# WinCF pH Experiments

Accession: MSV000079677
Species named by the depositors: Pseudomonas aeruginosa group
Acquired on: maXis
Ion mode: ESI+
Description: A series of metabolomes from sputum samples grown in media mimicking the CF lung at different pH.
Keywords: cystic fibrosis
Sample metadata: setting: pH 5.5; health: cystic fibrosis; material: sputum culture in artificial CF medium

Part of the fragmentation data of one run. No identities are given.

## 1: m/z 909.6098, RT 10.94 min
124.0871 2812, 125.0898 857, 184.0727 1041, 242.1789 732, 245.0988 1011, 245.1539 684, 247.1670 9999, 248.1703 2910, 249.1361 1512, 520.6177 665.

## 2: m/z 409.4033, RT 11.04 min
85.1000 5102, 98.9854 4475, 124.0870 4685, 127.0697 4755, 127.1123 4545, 143.0892 4685, 184.0809 9999, 241.9378 4965, 316.2657 4545, 345.2745 4406.

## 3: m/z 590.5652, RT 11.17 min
101.0689 1066, 282.3103 1023, 308.2945 9999, 309.2939 2680, 309.3543 1052, 310.3116 1772, 325.3199 1715, 588.4415 1427, 588.5584 1210, 590.5662 3039.

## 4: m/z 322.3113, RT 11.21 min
96.0489 1185, 98.0640 1150, 110.0631 1446, 111.0670 1132, 113.0576 1045, 124.0763 1167, 149.0717 1028, 150.0952 1237, 213.1280 1394, 322.3107 9999.

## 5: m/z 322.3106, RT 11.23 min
84.0507 1033, 94.0680 1387, 97.0520 1593, 110.0595 2403, 125.0567 1312, 149.0277 1106, 198.0591 1033, 241.1182 1062, 320.3054 1726, 322.3113 9999.

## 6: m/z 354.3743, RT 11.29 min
81.0708 1457, 109.1003 2376, 116.1103 1704, 123.1151 1570, 160.0651 1546, 165.0834 1614, 224.2040 1614, 239.1271 1525, 313.1778 2376, 354.3728 9999.

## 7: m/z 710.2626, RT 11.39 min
663.4470 812, 664.4596 866, 667.2351 9999, 668.2378 4951, 669.2355 8720, 670.2349 2820, 671.2353 950, 687.2404 776, 708.2614 1069, 710.2583 986.

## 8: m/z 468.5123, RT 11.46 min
226.2504 2254, 241.2669 1831, 242.2560 1104, 242.2795 1694, 244.1687 1074, 244.2646 4902, 255.2024 1089, 450.4676 1361, 466.5302 7353, 468.5111 9999.

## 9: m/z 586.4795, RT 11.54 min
103.0746 1245, 145.0979 1743, 149.0951 1245, 187.0943 1302, 307.3051 2261, 308.2905 6362, 325.3243 2337, 583.4677 1322, 584.6006 3142, 586.4772 9999.

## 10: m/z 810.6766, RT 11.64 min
86.0973 853, 146.9814 1691, 184.0724 9999, 185.0779 1393, 207.9966 712, 264.2692 876, 363.1731 704, 750.5724 868, 753.5179 751, 808.5886 704.

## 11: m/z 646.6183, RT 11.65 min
124.0884 3000, 195.1378 2049, 243.1573 1875, 247.1973 2450, 264.2689 9999, 265.2742 2099, 282.2748 3125, 614.5603 1875, 644.5109 2524, 644.5934 1850.

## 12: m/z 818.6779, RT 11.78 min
184.0733 9999, 185.0797 961, 301.0651 961, 355.0681 898, 415.0420 716, 522.5922 740, 638.6172 976, 654.6274 685, 814.5275 693, 818.6798 1181.

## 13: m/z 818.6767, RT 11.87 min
98.9873 564, 184.0739 9999, 185.0773 1649, 282.2783 1015, 522.5965 825, 620.6110 676, 638.6057 1205, 656.6227 655, 816.5487 712, 818.6688 669.

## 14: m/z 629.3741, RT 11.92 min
95.0870 2341, 118.0879 3684, 264.2663 2658, 298.2888 1610, 303.1466 1610, 380.2290 1805, 496.2652 2292, 627.5356 1537, 627.5887 2756, 629.3745 9999.

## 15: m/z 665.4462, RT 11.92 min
252.2729 3164, 264.2700 9999, 265.2686 1887, 282.2813 3015, 495.2650 1620, 551.3298 1798, 616.6119 1678, 629.3674 1605, 629.6120 1605, 662.6010 1858.

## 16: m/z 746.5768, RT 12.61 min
111.1126 1074, 184.0734 9999, 340.2837 1014, 579.5202 1000, 603.5349 1206, 604.5240 1206, 605.5507 2661, 606.5493 1676, 742.5762 1074, 744.8263 2088.

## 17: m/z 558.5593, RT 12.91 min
179.1045 2080, 202.0462 2047, 242.2416 2214, 271.2797 2517, 275.1627 2348, 286.3096 2181, 301.1553 2517, 311.2990 3488, 556.5861 3591, 558.5611 9999.

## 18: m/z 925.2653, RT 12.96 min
281.0504 1675, 299.0615 2433, 355.0671 9999, 359.0297 2369, 371.1003 7695, 372.1045 1769, 373.0997 1927, 429.0885 6225, 445.1236 2196, 922.0065 4375.

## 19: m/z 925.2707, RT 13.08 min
355.0692 7865, 356.0726 4079, 357.0672 3864, 371.1015 9999, 372.1015 5463, 373.1067 2766, 429.0873 5195, 430.0865 2712, 431.0838 2510, 445.1215 3852.

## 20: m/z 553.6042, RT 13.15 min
256.2586 718, 270.2805 627, 282.3208 998, 311.2968 1338, 492.5500 703, 508.5458 9999, 509.5472 3945, 510.5481 1504, 550.6224 1557, 551.6365 1300.

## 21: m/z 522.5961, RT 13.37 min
159.0703 1372, 164.0221 1416, 184.0729 2367, 204.0256 1394, 243.0926 1327, 264.2697 2898, 271.3242 1350, 287.0629 1394, 425.3465 1416, 522.5972 9999.

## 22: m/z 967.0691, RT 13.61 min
204.0821 1376, 267.7081 1766, 352.8094 1811, 648.2935 1582, 686.2252 1490, 722.8549 1582, 796.9670 1422, 922.0057 9999, 923.0139 4082, 958.9243 1605.
